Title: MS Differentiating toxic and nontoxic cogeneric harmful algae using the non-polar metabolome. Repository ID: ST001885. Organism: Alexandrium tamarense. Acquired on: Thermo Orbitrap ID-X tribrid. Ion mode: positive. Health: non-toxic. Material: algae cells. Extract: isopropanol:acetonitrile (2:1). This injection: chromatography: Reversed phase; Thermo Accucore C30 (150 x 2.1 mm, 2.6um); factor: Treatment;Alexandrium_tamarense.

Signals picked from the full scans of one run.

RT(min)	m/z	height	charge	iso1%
7.56	981.774	9.9e5	1	24
7.56	1501.216	6.9e5	-	-
7.56	1744.368	4.3e5	-	-
7.57	886.784	1.7e6	-	-
7.57	1470.077	1.4e6	1	67
7.57	1451.402	1.3e6	1	127
7.57	1568.306	1.3e6	1	94
7.57	1694.353	1.1e6	1	113
7.57	1290.405	8.4e5	1	92
7.57	1044.802	6.1e5	1	52
7.57	545.457	5.8e5	1	38
7.57	1495.470	4.1e5	1	101
7.58	904.739	2.7e6	1	81
7.58	1563.350	2.2e6	1	114
7.58	1094.817	2.2e6	1	72
7.58	1639.381	2.0e6	1	90
7.58	1689.397	2.0e6	1	125
7.58	848.734	1.6e6	1	61
7.58	846.755	1.4e6	1	56
7.58	1645.340	8.1e5	-	-
7.58	833.743	6.9e5	-	-
7.58	1658.162	4.6e5	1	106
7.58	1714.400	3.9e5	-	-
7.59	1613.366	3.2e6	1	108
7.59	899.789	2.4e6	-	-
7.59	819.648	1.9e6	1	56
7.59	1618.321	1.4e6	1	101
7.59	1663.381	1.3e6	1	123
7.59	1587.350	9.9e5	1	105
7.59	1605.190	8.4e5	1	109
7.59	1739.412	8.1e5	1	161
7.59	495.441	7.4e5	-	-
7.59	1502.219	7.4e5	1	47
7.59	1595.006	6.6e5	1	143
7.59	1456.400	6.0e5	-	-
7.59	773.666	5.3e5	-	-
7.59	1592.305	4.6e5	1	102
7.59	1745.372	4.1e5	-	-
7.59	786.701	4.0e5	-	-
7.60	898.786	2.6e6	-	-
7.60	869.743	2.3e6	-	-
7.60	954.755	1.8e6	1	72
7.60	802.692	1.5e6	1	43
7.60	898.750	1.1e6	1	55
7.60	1637.366	1.1e6	1	76
7.60	1433.153	9.0e5	1	66
7.60	1669.340	7.9e5	1	123
7.60	832.739	7.3e5	-	-
7.60	896.771	7.2e5	1	80
7.60	811.621	6.2e5	-	-
7.60	752.676	5.5e5	-	-
7.60	861.637	4.8e5	-	-
7.60	464.373	4.4e5	-	-
7.61	726.661	4.9e5	-	-
7.61	882.755	4.4e5	1	85
7.62	832.697	2.6e6	1	61
7.62	1665.394	1.9e6	1	112
7.62	995.789	1.4e6	-	-
7.62	1459.169	1.1e6	1	100
7.63	1527.088	5.6e5	-	-
7.63	1559.133	5.2e5	1	81
7.64	870.755	2.8e6	-	-
7.64	1717.426	1.8e6	-	-
7.64	1742.432	8.6e5	-	-
7.64	1722.382	8.5e5	1	107
7.64	934.786	6.0e5	-	-
7.64	736.718	4.8e5	1	41
7.64	1767.444	2.1e6	1	131
7.64	1817.460	1.2e6	1	115
7.64	1515.232	9.1e5	1	106
7.64	949.805	8.9e5	-	-
7.64	1039.852	8.2e5	-	-
7.64	1672.176	6.9e5	1	97
7.64	913.669	5.2e5	1	86
7.64	1158.869	4.0e5	-	-
7.64	966.685	4.0e5	-	-
7.65	1772.399	9.8e5	1	112
7.65	1458.078	5.8e5	1	79
7.65	1134.861	4.7e5	-	-
7.65	1529.096	4.0e5	-	-
7.66	970.787	1.3e6	1	97
7.66	1020.802	1.1e6	-	-
7.66	1822.414	4.8e5	1	143
7.66	935.790	4.8e5	-	-
7.66	1496.093	4.3e5	-	-
7.66	1844.479	4.0e5	-	-
7.66	1075.772	4.0e5	-	-
7.67	772.649	3.1e6	1	59
7.67	1120.833	2.4e6	1	82
7.67	930.755	1.2e6	1	76
7.67	1455.032	1.0e6	1	130
7.67	777.604	5.8e5	1	54
7.67	963.684	4.5e5	-	-
7.67	1584.009	4.2e5	-	-
7.67	1746.382	4.0e5	1	118
7.68	1692.413	9.1e5	-	-
7.68	1525.422	8.9e5	1	146
7.68	1697.372	8.1e5	1	55
7.68	1365.425	8.0e5	1	83
7.68	778.692	7.8e5	1	43
7.68	1529.419	7.0e5	1	65
7.68	1622.025	6.1e5	1	56
7.68	1572.147	6.0e5	-	-
7.68	1364.425	5.6e5	-	-
7.68	1484.093	4.9e5	1	107
7.68	1568.488	4.6e5	1	135
7.68	1610.024	4.1e5	-	-
7.68	1140.896	4.1e5	1	83
7.68	796.661	4.1e5	-	-
7.69	854.724	1.7e6	1	70
7.69	1646.353	7.1e5	1	152
7.69	858.755	3.9e5	-	-
7.70	1572.124	3.0e6	1	87
7.70	844.739	2.1e6	-	-
7.70	845.743	2.1e6	1	33
7.70	828.708	1.5e6	1	40
7.70	1615.382	1.1e6	1	107
7.70	1642.400	1.1e6	1	55
7.70	872.770	9.5e5	-	-
7.70	1620.337	6.8e5	1	104
7.70	1672.368	6.0e5	-	-
7.70	1748.394	4.1e5	-	-
7.71	873.694	3.7e6	-	-
7.71	1697.053	2.8e6	1	98
7.71	1132.854	1.8e6	1	78
7.71	1749.402	8.7e5	-	-
7.71	1473.185	8.5e5	1	111
7.71	875.701	8.5e5	-	-
7.71	890.781	6.5e5	-	-
7.71	1674.376	6.4e5	-	-
7.71	1433.015	4.9e5	-	-
7.71	1611.027	3.8e5	-	-
7.72	896.771	3.6e6	1	51
7.72	1667.413	1.8e6	1	122
7.72	924.801	1.5e6	1	68
7.72	1775.419	1.1e6	-	-
7.72	1693.425	9.1e5	1	123
7.72	949.726	8.4e5	1	59
7.72	1724.392	7.6e5	-	-
7.72	1546.109	6.3e5	-	-
7.73	1717.429	3.0e6	1	111
7.73	804.708	1.6e6	1	63
7.73	1743.443	1.3e6	1	147
7.73	939.684	7.6e5	1	79
7.73	960.786	6.1e5	-	-
7.74	974.817	2.5e6	1	73
7.74	1005.858	2.0e6	-	-
7.74	1015.852	1.9e6	1	40
7.74	1845.489	1.8e6	1	98
7.74	173.448	1.6e6	-	-
7.74	1767.445	1.2e6	1	121
7.74	1793.459	1.0e6	1	126
7.74	1945.522	8.5e5	1	130
7.75	956.771	2.0e6	-	-
7.75	1895.507	2.0e6	1	163
7.75	1824.430	1.5e6	1	109
7.75	1874.446	1.3e6	-	-
7.75	1641.397	1.2e6	-	-
7.75	573.488	1.0e6	-	-
7.75	961.805	9.9e5	-	-
7.75	902.760	7.2e5	-	-
7.75	1776.423	7.0e5	-	-
7.75	955.843	6.6e5	-	-
7.75	940.797	6.5e5	-	-
7.75	1110.870	6.4e5	-	-
7.75	1850.887	5.8e5	-	-
7.75	957.774	2.0e6	1	27
7.75	1024.833	1.7e6	1	95
7.75	997.793	1.6e6	-	-
7.75	173.449	1.2e6	-	-
7.75	960.802	9.5e5	-	-
7.75	1146.848	8.1e5	1	79
7.75	851.789	6.1e5	-	-
7.75	982.785	5.6e5	-	-
7.76	1064.864	3.6e6	1	81
7.76	810.755	3.1e6	1	58
7.76	1014.848	2.9e6	-	-
7.76	824.770	2.0e6	1	67
7.76	964.833	1.1e6	1	85
7.76	623.503	9.0e5	-	-
7.76	1009.796	8.4e5	-	-
7.76	495.441	4.0e5	-	-
7.77	1078.880	1.9e6	1	93
7.77	836.770	1.9e6	1	44
7.77	1875.450	1.8e6	1	78
7.77	1028.864	1.7e6	1	98
7.77	880.739	1.5e6	1	70
7.77	1010.817	8.2e5	1	60
7.77	1205.951	4.3e5	-	-
7.78	1134.870	2.8e6	1	82
7.78	672.596	2.0e6	1	46
7.78	1435.158	1.2e6	1	122
7.78	999.741	1.2e6	1	80
7.78	989.699	6.9e5	1	70
7.78	986.817	6.7e5	1	81
7.78	1924.462	5.4e5	1	126
7.78	1000.833	4.8e5	-	-
7.78	1042.716	3.9e5	-	-
7.79	1498.109	2.5e6	1	113
7.79	1472.093	2.0e6	1	67
7.79	1439.444	1.3e6	1	70
7.79	1626.044	1.1e6	1	37
7.79	821.741	1.0e6	1	34
7.79	1600.029	7.8e5	-	-
7.79	1139.825	6.2e5	-	-
7.79	848.770	6.1e5	-	-
7.79	1695.435	5.6e5	-	-
7.79	1111.873	5.4e5	-	-
7.79	914.809	4.0e5	-	-
7.80	1623.037	2.3e6	1	106
7.80	1597.022	1.7e6	1	123
7.80	1438.443	7.3e5	-	-
7.80	933.774	4.4e5	-	-
7.81	820.738	1.8e6	1	69
7.81	436.342	4.4e5	-	-
7.81	1644.416	4.4e5	-	-
7.81	907.522	3.9e5	-	-
7.82	847.679	1.5e6	1	63
7.82	926.817	1.2e6	-	-
7.82	1599.439	7.1e5	1	118
7.82	1140.828	4.6e5	-	-
7.83	1104.895	5.9e5	1	77
7.83	1557.135	4.7e5	1	77
7.84	536.438	1.9e6	1	22
7.84	1025.757	1.1e6	1	78
7.84	1046.817	1.0e6	1	89
7.84	537.441	8.3e5	-	-
7.84	1090.880	7.5e5	1	87
7.85	492.405	2.1e6	1	32
7.85	458.420	6.5e5	-	-
7.85	448.327	3.9e5	-	-
7.86	906.755	3.2e6	1	57
7.86	990.849	2.2e6	1	71
7.86	1586.161	2.1e6	1	126
7.86	856.739	1.9e6	1	50
7.86	975.741	1.8e6	1	81
7.86	925.726	1.7e6	-	-
7.86	926.729	1.6e6	1	27
7.86	479.392	1.4e6	-	-
7.86	1040.864	1.4e6	1	94
7.86	1487.200	9.9e5	1	85
7.86	904.775	8.6e5	1	73
7.86	1160.885	8.0e5	1	111
7.86	932.770	7.9e5	-	-
7.86	998.818	7.6e5	1	90
7.86	949.805	6.5e5	-	-
7.86	413.266	6.3e5	1	39
7.86	1461.183	4.6e5	1	96
7.86	1006.871	4.2e5	-	-
7.86	1141.840	4.2e5	1	68
7.86	849.694	3.0e6	1	65
7.86	1054.880	1.1e6	1	79
7.86	830.724	8.8e5	1	59
7.86	754.729	5.2e5	-	-
7.86	1642.247	5.2e5	1	117
7.86	1001.756	4.4e5	-	-
7.87	1136.885	1.9e6	1	83
7.87	1072.833	1.6e6	1	70
7.87	684.650	7.7e5	-	-
7.88	873.773	1.4e6	-	-
7.88	1659.082	1.1e6	1	109
7.88	876.765	9.7e5	1	62
7.89	847.749	2.3e6	1	73
7.89	900.713	2.1e6	1	49
7.89	900.801	9.3e5	1	48
7.89	839.653	8.4e5	1	49
7.89	545.456	7.3e5	-	-
7.89	801.697	6.3e5	-	-
7.90	874.786	3.0e6	1	72
7.90	922.786	2.1e6	-	-
7.90	1650.383	1.0e6	1	97
7.90	859.750	9.7e5	1	59
7.90	898.768	9.2e5	-	-
7.90	827.711	4.0e5	-	-
7.91	1624.368	2.2e6	1	108
7.91	1700.399	1.8e6	1	104
7.91	573.488	1.2e6	-	-
7.91	860.771	1.1e6	1	67
7.91	911.790	7.2e5	-	-
7.92	912.802	2.7e6	1	58
7.92	1674.384	2.6e6	1	134
7.92	523.472	1.7e6	-	-
7.92	924.801	1.6e6	-	-
7.92	1643.413	1.2e6	1	103
7.92	524.475	1.0e6	-	-
7.92	926.781	8.9e5	1	40
7.92	1693.429	7.8e5	1	140
7.92	890.672	6.7e5	-	-
7.92	951.821	6.3e5	-	-
7.92	802.701	5.8e5	-	-
7.92	915.684	4.9e5	-	-
7.92	538.447	4.6e5	-	-
7.92	783.685	4.1e5	-	-
7.92	546.460	4.0e5	-	-
7.93	1725.403	1.6e6	-	-
7.93	1750.415	1.4e6	1	72
7.93	1112.885	1.2e6	-	-
7.93	1512.462	1.1e6	1	107
7.93	1724.399	8.7e5	-	-
7.93	910.786	7.7e5	-	-
7.93	754.692	5.3e5	-	-
7.93	909.765	4.9e5	-	-
7.94	924.802	2.0e6	1	83
7.94	1501.215	1.8e6	1	63
7.94	173.448	1.6e6	-	-
7.95	537.446	9.6e5	1	47
7.95	954.791	8.7e5	1	80
7.95	780.708	6.7e5	-	-
7.95	941.682	4.9e5	-	-
7.96	1600.177	2.6e6	1	108
7.96	1771.475	2.1e6	1	150
7.96	1673.449	1.5e6	1	82
7.96	1726.411	1.2e6	1	91
7.96	1797.491	9.8e5	1	125
7.96	889.668	7.3e5	-	-
7.96	1719.524	5.3e5	-	-
7.96	764.749	4.4e5	-	-
7.97	766.650	2.4e6	1	68
7.97	686.612	1.2e6	1	67
7.97	1776.431	8.8e5	1	110
7.97	1850.255	6.4e5	-	-
7.97	1800.503	6.3e5	-	-
7.97	361.222	5.0e5	-	-
7.98	898.786	2.5e6	1	74
7.98	1174.880	1.1e6	1	117
7.98	575.503	5.1e5	-	-
7.98	876.713	3.0e6	-	-
7.98	1823.506	1.8e6	1	137
7.98	1016.864	1.6e6	1	63
7.98	976.833	1.2e6	1	64
7.98	993.713	1.1e6	-	-
7.98	1030.880	9.8e5	1	66
7.98	1828.462	9.1e5	1	102
7.98	962.817	6.9e5	1	67
7.98	756.690	5.0e5	-	-
7.98	851.854	4.8e5	-	-
7.98	372.319	4.7e5	-	-
7.99	941.699	9.4e5	1	55
7.99	1113.888	8.6e5	-	-
7.99	933.774	6.6e5	-	-
7.99	1054.880	4.9e5	-	-
7.99	975.821	4.7e5	-	-
7.99	891.684	4.1e5	-	-
8.00	492.405	2.0e6	1	32
8.00	806.724	9.4e5	1	49
8.00	952.744	7.1e5	-	-
8.00	458.420	6.2e5	1	37
8.00	932.770	5.9e5	-	-
8.00	768.657	5.4e5	-	-
8.01	1162.901	2.0e6	1	74
8.01	1186.901	1.7e6	1	68
8.01	1040.864	6.0e5	-	-
8.01	1140.909	5.8e5	-	-
8.01	413.266	5.1e5	-	-
8.01	436.342	4.8e5	1	39
8.02	902.760	1.7e6	1	55
8.02	1643.087	1.1e6	1	143
8.02	1904.165	4.4e5	-	-
8.03	1778.233	6.6e5	1	109
8.03	1753.434	5.6e5	1	64
8.04	873.774	1.4e6	-	-
8.04	858.755	1.2e6	-	-
8.04	1114.901	6.7e5	-	-
8.04	901.726	6.0e5	1	49
8.04	980.863	5.6e5	1	74
8.04	887.790	4.5e5	-	-
8.05	1138.901	1.5e6	1	84
8.05	1697.460	1.4e6	1	125
8.05	1671.444	1.0e6	1	112
8.05	1702.416	8.7e5	1	120
8.05	1587.482	7.3e5	1	143
8.05	1676.400	6.2e5	-	-
8.05	865.669	5.6e5	1	48
8.05	857.743	5.5e5	-	-
8.05	1729.432	4.9e5	-	-
8.05	886.786	4.7e5	-	-
8.05	1678.408	4.0e5	-	-
8.06	1022.817	2.4e6	1	66
8.06	908.771	2.2e6	1	62
8.06	479.392	1.5e6	-	-
8.06	1205.851	1.0e6	1	82
8.06	900.802	6.1e5	1	84
8.06	1586.481	4.5e5	-	-
8.07	964.833	1.4e6	1	71
8.07	978.849	1.2e6	1	64
8.07	859.758	7.5e5	-	-
8.07	1190.924	6.2e5	-	-
8.07	1165.920	5.6e5	-	-
8.07	1155.835	5.3e5	1	75
8.07	750.559	3.9e5	-	-
8.08	956.807	2.9e6	1	76
8.08	1748.478	1.5e6	1	97
8.08	906.791	1.2e6	1	70
8.08	899.710	1.1e6	-	-
8.08	1621.429	1.0e6	1	109
8.08	1648.447	7.4e5	-	-
8.08	1017.868	6.7e5	-	-
8.08	1595.413	6.0e5	1	61
8.08	1791.545	5.6e5	1	142
8.08	1652.399	5.2e5	1	91
